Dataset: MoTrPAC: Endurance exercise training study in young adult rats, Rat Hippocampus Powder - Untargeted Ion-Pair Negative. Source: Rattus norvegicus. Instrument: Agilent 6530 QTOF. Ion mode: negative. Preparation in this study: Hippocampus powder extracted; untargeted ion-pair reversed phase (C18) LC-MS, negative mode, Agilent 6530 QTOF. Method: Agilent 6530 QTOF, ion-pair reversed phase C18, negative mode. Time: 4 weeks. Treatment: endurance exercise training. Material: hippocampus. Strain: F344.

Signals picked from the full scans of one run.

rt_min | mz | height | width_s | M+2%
5.95 | 96.970 | 4.5e4 | 5 | -
5.95 | 292.924 | 4.0e4 | 5 | -
5.95 | 176.936 | 2.4e4 | 5 | -
5.95 | 390.901 | 2.4e4 | 5 | -
5.95 | 78.960 | 1.7e4 | 4 | -
5.95 | 488.878 | 1.4e4 | 5 | -
5.95 | 586.854 | 8.4e3 | 4 | -
5.97 | 624.801 | 5.8e3 | 13 | -
5.99 | 412.883 | 5.3e3 | 7 | -
6.07 | 532.841 | 5.3e3 | 10 | -
6.09 | 744.760 | 6.8e3 | 9 | -
6.09 | 957.970 | 5.7e3 | 23 | -
6.10 | 955.972 | 1.5e4 | 24 | -
6.19 | 134.895 | 1.2e4 | 18 | -
6.22 | 639.011 | 8.7e3 | 14 | -
6.22 | 779.082 | 5.9e3 | 6 | -
6.24 | 519.052 | 3.5e4 | 11 | 5
6.25 | 801.064 | 1.2e4 | 12 | 9
6.25 | 1061.093 | 6.4e3 | 9 | 15
6.27 | 259.023 | 6.1e3 | 12 | -
6.45 | 1010.027 | 1.2e4 | 17 | -
6.59 | 89.025 | 5.3e3 | 12 | -
6.70 | 431.036 | 1.2e4 | 7 | -
6.70 | 819.028 | 5.3e3 | 7 | -
6.72 | 343.021 | 4.9e4 | 8 | 3
6.72 | 625.032 | 9.7e3 | 7 | -
6.72 | 991.040 | 5.6e3 | 6 | -
6.72 | 797.046 | 5.2e3 | 6 | -
6.72 | 634.992 | 5.2e3 | 8 | -
6.72 | 472.064 | 5.0e3 | 7 | -
6.74 | 537.016 | 3.4e4 | 8 | 5
6.74 | 171.007 | 2.5e4 | 9 | -
6.74 | 709.029 | 1.8e4 | 6 | 6
6.74 | 903.025 | 1.2e4 | 6 | 10
6.74 | 731.012 | 1.1e4 | 7 | -
6.74 | 515.034 | 8.9e3 | 6 | -
6.74 | 1097.020 | 6.6e3 | 7 | -
6.74 | 1091.002 | 6.3e3 | 6 | 23
6.74 | 828.988 | 5.5e3 | 8 | -
6.75 | 365.003 | 1.2e4 | 9 | -
6.75 | 558.999 | 7.1e3 | 9 | -
6.77 | 462.979 | 5.7e3 | 10 | -
6.82 | 672.085 | 3.1e4 | 5 | 14
6.82 | 866.081 | 8.9e3 | 4 | -
6.82 | 522.054 | 7.1e3 | 5 | -
6.82 | 270.932 | 6.4e3 | 6 | -
6.82 | 694.067 | 6.3e3 | 4 | -
6.82 | 844.098 | 6.2e3 | 3 | 28
6.82 | 1023.133 | 5.4e3 | 4 | -
6.84 | 478.091 | 1.6e5 | 7 | 8
6.84 | 500.072 | 3.7e4 | 9 | 9
6.84 | 1001.150 | 1.5e4 | 5 | 19
6.84 | 829.137 | 1.4e4 | 8 | -
6.84 | 566.106 | 1.3e4 | 7 | -
6.84 | 823.123 | 1.0e4 | 8 | 26
6.84 | 979.167 | 7.7e3 | 7 | -
6.84 | 598.049 | 7.5e3 | 5 | -
6.84 | 1152.193 | 6.1e3 | 5 | -
6.84 | 927.113 | 5.5e3 | 6 | 35
6.84 | 1158.202 | 5.4e3 | 4 | -
6.85 | 807.156 | 5.9e4 | 8 | 16
6.85 | 651.109 | 1.8e4 | 9 | -
6.85 | 657.124 | 1.2e4 | 12 | 17
6.85 | 1136.221 | 1.2e4 | 5 | 31
6.85 | 980.172 | 1.2e4 | 10 | 27
6.85 | 1062.184 | 6.3e3 | 7 | 25
6.85 | 905.133 | 5.4e3 | 6 | -
6.87 | 306.077 | 6.4e5 | 8 | 6
6.87 | 613.161 | 3.0e5 | 7 | 13
6.87 | 635.143 | 2.2e5 | 9 | 14
6.87 | 964.208 | 2.3e4 | 8 | 27
6.87 | 958.191 | 1.8e4 | 7 | 27
6.87 | 272.089 | 1.3e4 | 9 | -
6.87 | 976.164 | 9.3e3 | 8 | 72
6.87 | 669.080 | 9.2e3 | 9 | 56
6.87 | 406.003 | 5.2e3 | 10 | -
6.87 | 1159.793 | 5.1e3 | 5 | -
6.89 | 733.119 | 1.2e4 | 10 | 21
6.89 | 942.225 | 9.0e3 | 7 | 27
6.89 | 498.104 | 8.4e3 | 7 | -
6.89 | 191.020 | 6.3e3 | 6 | -
6.90 | 473.102 | 1.2e4 | 6 | 12
6.90 | 404.052 | 7.1e3 | 13 | -
6.92 | 1076.200 | 7.2e3 | 8 | 37
6.92 | 747.135 | 5.9e3 | 7 | -
6.92 | 426.036 | 5.4e3 | 15 | -
6.94 | 328.059 | 1.8e4 | 15 | 7
6.94 | 418.069 | 1.5e4 | 9 | 8
6.94 | 607.133 | 9.1e3 | 11 | 19
6.95 | 769.117 | 1.3e4 | 9 | 20
6.95 | 763.100 | 1.0e4 | 8 | 19
6.97 | 440.052 | 2.3e4 | 11 | 8
6.97 | 881.111 | 6.6e3 | 9 | 22
6.99 | 574.026 | 5.7e3 | 9 | -
7.02 | 536.096 | 1.8e4 | 7 | -
7.02 | 462.033 | 7.0e3 | 11 | -
7.15 | 796.076 | 1.7e4 | 9 | 8
7.15 | 969.185 | 6.7e3 | 9 | -
7.15 | 906.136 | 6.1e3 | 8 | -
7.17 | 774.095 | 7.3e4 | 8 | 8
7.17 | 834.115 | 9.7e3 | 8 | 15
7.18 | 760.077 | 4.3e4 | 9 | 11
7.18 | 1004.648 | 1.3e4 | 9 | -
7.18 | 892.120 | 1.2e4 | 8 | 18
7.20 | 662.102 | 4.1e5 | 9 | 6
7.20 | 540.054 | 2.3e5 | 9 | 4
7.20 | 993.657 | 6.3e4 | 7 | -
7.20 | 762.027 | 8.2e3 | 10 | -
7.20 | 932.633 | 6.4e3 | 7 | -
7.22 | 725.097 | 8.3e3 | 12 | -
7.23 | 744.104 | 2.7e4 | 11 | 9
7.23 | 684.084 | 2.5e4 | 11 | -
7.23 | 562.036 | 9.4e3 | 11 | -
7.23 | 782.060 | 7.2e3 | 11 | 10
7.25 | 644.038 | 6.7e3 | 12 | -
7.28 | 985.153 | 4.3e4 | 7 | 14
7.28 | 322.045 | 6.8e3 | 8 | -
7.30 | 922.131 | 1.7e4 | 7 | 11
7.30 | 1007.136 | 1.7e4 | 8 | 17
7.32 | 944.113 | 6.9e3 | 8 | 15
7.32 | 645.096 | 5.5e3 | 8 | -
7.33 | 582.074 | 8.7e3 | 7 | -
7.67 | 400.079 | 7.4e3 | 6 | -
7.68 | 682.087 | 5.1e3 | 6 | -
7.70 | 378.097 | 1.8e4 | 7 | -
7.70 | 704.118 | 9.2e3 | 6 | 18
7.70 | 325.014 | 7.8e3 | 7 | -
7.70 | 682.136 | 5.8e3 | 6 | -
7.72 | 638.127 | 1.5e4 | 7 | 11
7.72 | 660.108 | 5.9e3 | 7 | -
7.75 | 519.052 | 1.2e4 | 6 | -
7.75 | 259.022 | 7.8e3 | 8 | -
7.85 | 515.009 | 6.9e3 | 7 | -
7.85 | 605.040 | 5.3e3 | 8 | -
7.87 | 583.058 | 2.4e4 | 7 | -
7.87 | 493.027 | 2.0e4 | 7 | 8
7.87 | 839.042 | 6.4e3 | 6 | 14
7.87 | 929.075 | 5.4e3 | 7 | 24
7.88 | 647.064 | 1.5e5 | 6 | 7
7.88 | 669.046 | 2.2e4 | 7 | -
7.88 | 323.029 | 2.1e4 | 8 | 5
7.88 | 971.099 | 1.8e4 | 6 | 18
7.88 | 993.082 | 1.6e4 | 6 | 16
7.88 | 1015.063 | 9.7e3 | 6 | 20
7.88 | 345.011 | 5.9e3 | 8 | -
7.88 | 422.955 | 5.8e3 | 7 | -
7.92 | 146.966 | 1.3e4 | 10 | -
7.92 | 982.991 | 1.0e4 | 14 | -
7.92 | 408.006 | 8.0e3 | 9 | -
7.98 | 686.039 | 3.7e4 | 5 | 6
8.00 | 672.034 | 6.9e3 | 5 | -
8.00 | 1102.032 | 6.2e3 | 5 | -
8.00 | 1049.071 | 5.6e3 | 6 | 16
8.00 | 980.950 | 5.6e3 | 5 | -
8.02 | 710.048 | 1.4e5 | 5 | -
8.02 | 695.038 | 3.2e4 | 5 | 8
8.02 | 1095.060 | 2.9e4 | 5 | -
8.02 | 1058.070 | 1.5e4 | 5 | 14
8.02 | 732.028 | 1.4e4 | 5 | 7
8.02 | 347.016 | 1.4e4 | 5 | -
8.02 | 1080.050 | 1.2e4 | 5 | -
8.02 | 1118.042 | 6.8e3 | 5 | 11
8.02 | 622.037 | 5.5e3 | 5 | -
8.02 | 696.078 | 5.4e3 | 4 | -
8.03 | 725.058 | 1.4e5 | 4 | 6
8.03 | 1073.080 | 4.7e4 | 5 | -
8.03 | 1088.089 | 4.5e4 | 4 | 13
8.03 | 747.038 | 2.9e4 | 5 | -
8.03 | 362.026 | 2.8e4 | 5 | -
8.03 | 1132.050 | 1.5e4 | 5 | -
8.03 | 832.009 | 7.9e3 | 7 | -
8.03 | 446.997 | 5.9e3 | 5 | -
8.10 | 832.069 | 8.1e3 | 5 | -
8.10 | 447.028 | 5.7e3 | 5 | -
8.15 | 146.966 | 1.0e4 | 24 | -
8.42 | 61.989 | 6.1e3 | 12 | -
8.47 | 1169.122 | 6.4e3 | 4 | -
8.50 | 1064.168 | 1.9e4 | 11 | -
8.50 | 1078.135 | 1.1e4 | 12 | -
8.50 | 791.087 | 6.7e3 | 13 | -
8.52 | 708.138 | 1.0e4 | 9 | -
8.53 | 693.119 | 2.1e6 | 9 | 6
8.53 | 1040.183 | 8.6e5 | 8 | 12
8.53 | 346.056 | 2.2e5 | 11 | 3
8.53 | 445.981 | 2.4e4 | 10 | 10
8.53 | 59.959 | 8.1e3 | 7 | -
8.53 | 1055.200 | 6.8e3 | 9 | -
8.55 | 565.166 | 3.1e4 | 8 | -
8.55 | 587.148 | 5.3e3 | 8 | -
8.57 | 1062.666 | 1.0e4 | 10 | -
8.58 | 1062.164 | 1.6e5 | 11 | -
8.58 | 715.101 | 9.6e4 | 13 | 7
8.60 | 1084.145 | 4.3e4 | 13 | 14
8.60 | 428.059 | 2.4e4 | 14 | 4
8.60 | 409.051 | 1.0e4 | 11 | -
8.60 | 1073.155 | 9.1e3 | 6 | -
8.60 | 1079.136 | 5.7e3 | 13 | 58
8.61 | 431.033 | 2.2e4 | 9 | -
8.61 | 737.082 | 8.6e3 | 14 | -
8.61 | 546.064 | 7.5e3 | 5 | -
